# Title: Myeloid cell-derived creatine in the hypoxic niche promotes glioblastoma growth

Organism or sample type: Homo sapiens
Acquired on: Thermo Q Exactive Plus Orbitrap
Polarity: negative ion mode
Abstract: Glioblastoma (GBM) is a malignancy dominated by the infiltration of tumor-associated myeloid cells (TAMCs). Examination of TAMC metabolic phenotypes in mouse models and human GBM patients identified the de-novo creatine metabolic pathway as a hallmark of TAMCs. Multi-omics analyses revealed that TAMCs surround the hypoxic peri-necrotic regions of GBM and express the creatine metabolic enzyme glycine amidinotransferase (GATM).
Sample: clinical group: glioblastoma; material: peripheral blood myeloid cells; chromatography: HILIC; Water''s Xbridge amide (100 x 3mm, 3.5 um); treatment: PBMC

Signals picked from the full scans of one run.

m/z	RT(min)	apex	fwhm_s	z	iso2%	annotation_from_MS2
141.0276	10.66	7.3e5	58	-	-
575.4965	10.66	6.8e5	43	-	-
387.0525	10.66	6.1e5	40	-	-
862.0110	10.66	5.6e5	21	-	-
82.0035	10.66	5.5e5	42	-	-
170.0436	10.66	4.9e5	26	-	-
76.2577	10.66	4.2e5	52	-	-
141.0227	10.69	5.4e6	58	-	-
427.0192	10.69	3.1e6	49	-	-
410.9878	10.69	1.6e6	53	-	-
223.0315	10.69	1.4e6	29	-	-
553.0363	10.69	1.2e6	50	-	-
657.5007	10.69	8.1e5	24	-	-
141.0298	10.69	7.1e5	40	-	-
328.0587	10.69	6.8e5	9	-	-
668.9795	10.69	4.6e5	28	-	-
181.0095	10.72	2.3e6	62	-	-
141.0758	10.72	8.9e5	24	-	-
263.0125	10.75	4.8e6	54	1	-
141.0115	10.75	4.7e6	32	-	-
140.9726	10.75	2.3e6	30	-	-
146.0458	10.75	1.9e6	9	-	-	C5H8NO4-
798.0503	10.75	1.1e6	43	-	-
250.0310	10.75	9.2e5	9	-	-
332.0342	10.75	8.4e5	7	-	-
698.5045	10.75	7.3e5	16	-	-
140.8423	10.75	6.6e5	16	-	-
228.0491	10.75	5.1e5	9	-	-
832.9876	10.75	5.0e5	22	-	-
223.3708	10.75	3.7e5	45	-	-
200.9728	10.75	3.3e5	25	-	-
96.7584	10.75	3.2e5	32	-	-
141.0359	10.78	1.2e6	19	-	-
305.0051	10.78	1.0e6	52	-	-
352.9974	10.78	7.1e5	8	-	-
797.5480	10.78	5.4e5	40	-	-
265.0752	10.78	3.4e5	20	-	-
141.0631	10.81	2.5e6	36	-	-
141.0243	10.81	2.2e6	62	-	-
891.0310	10.81	6.3e5	41	-	-
223.1085	10.81	5.4e5	12	-	-
411.9914	10.81	3.1e5	18	-	-
198.9756	10.83	7.6e5	58	-	-
809.5280	10.83	6.7e5	10	2	-
715.5445	10.83	5.4e5	12	-	-
471.0091	10.83	3.6e5	30	-	-
223.0201	10.86	1.9e8	54	1	1
387.0266	10.86	9.1e7	50	1	-
469.0296	10.86	5.0e7	49	-	-
551.0317	10.86	2.9e7	49	1	-
633.0382	10.86	1.7e7	45	1	5
306.0266	10.86	1.4e7	50	-	-
715.0424	10.86	1.1e7	43	1	-
797.0466	10.86	4.7e6	43	-	-
140.9708	10.86	2.1e6	16	-	-
509.0217	10.86	2.0e6	42	-	-
61.0180	10.86	1.8e6	42	-	-
756.0459	10.86	1.4e6	26	-	-
305.0415	10.86	1.0e6	40	-	-
635.0176	10.86	6.3e5	43	-	-
70.3401	10.86	5.3e5	36	-	-
144.0245	10.86	4.6e5	11	-	-
143.0237	10.86	4.2e5	58	-	-
79.4520	10.86	3.9e5	36	-	-
79.4511	10.86	3.4e5	43	-	-
141.0170	10.89	7.1e8	58	-	-
686.0219	10.89	1.9e6	40	-	-
591.0257	10.89	7.2e5	40	-	-
850.5323	10.89	6.5e5	7	-	-
428.0226	10.89	5.9e5	38	-	-
731.0157	10.89	4.0e5	9	-	-
128.0046	10.89	3.9e5	10	-	-
70.3394	10.89	3.8e5	50	-	-
282.9758	10.89	3.6e5	56	-	-
174.0376	10.89	3.3e5	11	-	-
141.0124	10.92	3.8e6	13	-	-
99.0062	10.98	2.3e6	27	-	-
122.0224	10.98	9.8e5	57	-	-
328.9843	10.98	4.3e5	68	-	-
239.0773	10.98	4.0e5	17	-	-
142.9960	11.02	5.2e5	65	-	-
132.0304	11.02	4.9e5	8	-	-
246.9813	11.02	4.6e5	16	-	-
60.0171	11.05	3.6e6	8	-	-
172.9580	11.05	6.1e5	10	-	-
89.0247	11.08	3.2e6	6	-	-
83.0254	11.08	7.8e5	8	-	-
208.9347	11.08	4.4e5	10	-	-
60.0171	11.12	4.0e6	40	-	-
96.9696	11.18	1.1e6	10	-	-
60.0171	11.28	3.9e6	28	-	-
99.0062	11.31	1.4e6	24	-	-
96.9696	11.34	1.4e6	8	-	-
116.0717	11.38	1.1e6	16	-	-	C5H10NO2-
61.0181	11.41	2.0e6	8	-	-
120.0385	11.44	1.2e6	10	-	-
89.0247	11.48	3.8e6	18	-	-
61.0180	11.48	2.3e6	42	-	-
92.0346	11.48	2.0e6	34	-	-
88.0406	11.48	1.6e6	18	-	-
128.0354	11.48	8.2e5	18	-	-
352.9974	11.61	2.1e6	49	-	-
96.9696	11.61	1.7e6	20	1	35
354.9941	11.61	1.2e6	49	1	68
217.0031	11.64	4.7e5	61	1	-
606.0753	11.68	2.9e5	12	-	-
128.0354	11.71	8.0e5	20	-	-
89.0247	11.74	3.8e6	32	-	-
130.0874	11.74	1.5e6	22	-	-	C6H12NO2-
120.0383	11.78	1.2e6	10	-	-
344.0062	11.81	3.8e5	10	-	-
61.9883	11.84	6.7e5	57	-	-
88.0406	11.94	1.6e6	8	-	-
130.0874	11.94	1.4e6	53	-	-	C6H12NO2-
134.0473	11.94	4.0e5	61	-	-	C5H4N5-
96.9695	11.97	6.6e6	6	-	-
165.0194	11.97	1.6e6	38	1	-
120.0383	11.97	1.3e6	47	-	-
61.9883	11.97	7.6e5	8	-	-
133.0143	11.97	4.7e5	12	-	-
194.9375	12.04	6.0e6	8	-	-
96.9602	12.04	5.8e6	8	-	-
60.0171	12.04	4.0e6	28	-	-
88.9883	12.04	2.9e5	10	-	-
178.9728	12.07	2.9e6	30	1	-
216.9285	12.07	2.2e6	24	-	-
88.0406	12.07	1.6e6	22	-	-
174.9470	12.07	1.4e6	28	-	-
254.9134	12.07	9.8e5	8	-	-
112.0516	12.07	7.5e5	53	-	-
232.9024	12.07	6.6e5	26	-	-
278.9498	12.07	6.3e5	8	-	-
510.8594	12.07	5.2e5	12	-	-
330.8796	12.07	4.8e5	24	-	-
334.8799	12.07	3.9e5	8	-	-
96.9948	12.07	3.6e5	12	-	-
198.9835	12.07	2.8e5	24	-	-
96.9694	12.11	8.6e7	6	1	1
194.9466	12.11	3.6e7	22	1	2
292.9235	12.11	1.1e7	16	-	-
176.9361	12.11	7.7e6	20	-	-
390.9009	12.11	1.7e6	12	-	-
314.9055	12.11	1.5e6	18	-	-
412.8828	12.11	1.0e6	14	-	-
132.9464	12.11	5.8e5	86	-	-
488.8773	12.11	3.4e5	10	-	-
428.8579	12.11	3.2e5	18	-	-
198.9179	12.11	2.9e5	16	-	-
78.9593	12.14	3.5e6	12	-	-
96.9446	12.14	3.0e5	8	-	-
194.9539	12.14	2.8e5	14	-	-
390.0654	12.17	4.4e5	29	-	-
97.0702	12.17	3.6e5	12	-	-
524.9841	12.20	2.1e6	16	1	-
389.0520	12.20	6.0e5	12	-	-
96.9728	12.20	5.0e5	20	-	-
622.9643	12.20	4.7e5	14	-	-
96.9955	12.20	3.1e5	16	-	-
96.9694	12.24	8.8e7	22	-	-
114.0560	12.24	9.3e5	132	-	-	C5H8NO2-
96.9435	12.27	2.8e5	26	-	-
61.0180	12.30	2.1e6	8	-	-
411.0304	12.34	9.5e5	22	1	12
129.0558	12.34	2.7e5	284	-	-
96.9695	12.37	6.1e7	14	-	-
89.0247	12.37	4.1e6	22	-	-
60.0171	12.37	3.9e6	18	-	-
313.0530	12.37	3.4e6	20	1	12
389.0612	12.40	3.5e6	29	-	-
116.0717	12.40	1.1e6	47	-	-	C5H10NO2-
128.0354	12.40	9.4e5	69	-	-
329.0307	12.47	3.4e7	10	1	2
291.0835	12.47	2.0e7	25	1	2
164.0117	12.47	1.1e7	10	1	3
427.0079	12.47	7.8e6	25	1	-
60.0172	12.47	3.7e6	8	-	-
378.0192	12.47	2.5e6	8	-	-
164.5133	12.47	1.1e6	10	2	-
329.5324	12.47	8.4e5	8	-	-
351.0128	12.47	7.5e5	12	1	-
333.0236	12.47	6.2e5	10	-	-
448.9895	12.47	5.9e5	27	-	-
659.0703	12.47	5.6e5	8	-	-
494.0492	12.47	5.1e5	10	-	-
378.5210	12.47	4.5e5	8	-	-
366.9867	12.47	3.0e5	12	-	-
340.0220	12.47	2.9e5	8	-	-
89.0247	12.50	3.7e6	8	-	-
426.0227	12.60	3.3e5	14	1	-
119.0350	12.63	2.8e7	251	-	-
292.9235	12.63	3.6e6	24	-	-
92.0346	12.63	2.3e6	24	-	-
390.9009	12.63	4.2e5	22	-	-
254.9134	12.63	3.0e5	62	-	-
120.0383	12.80	1.2e6	22	-	-
412.8829	12.80	3.4e5	36	-	-
89.0247	12.90	4.0e6	12	-	-	C3H5O3-
60.0171	12.90	3.7e6	24	-	-
130.0874	12.90	1.5e6	32	-	-	C6H12NO2-
134.0473	12.90	3.8e5	32	-	-	C5H4N5-
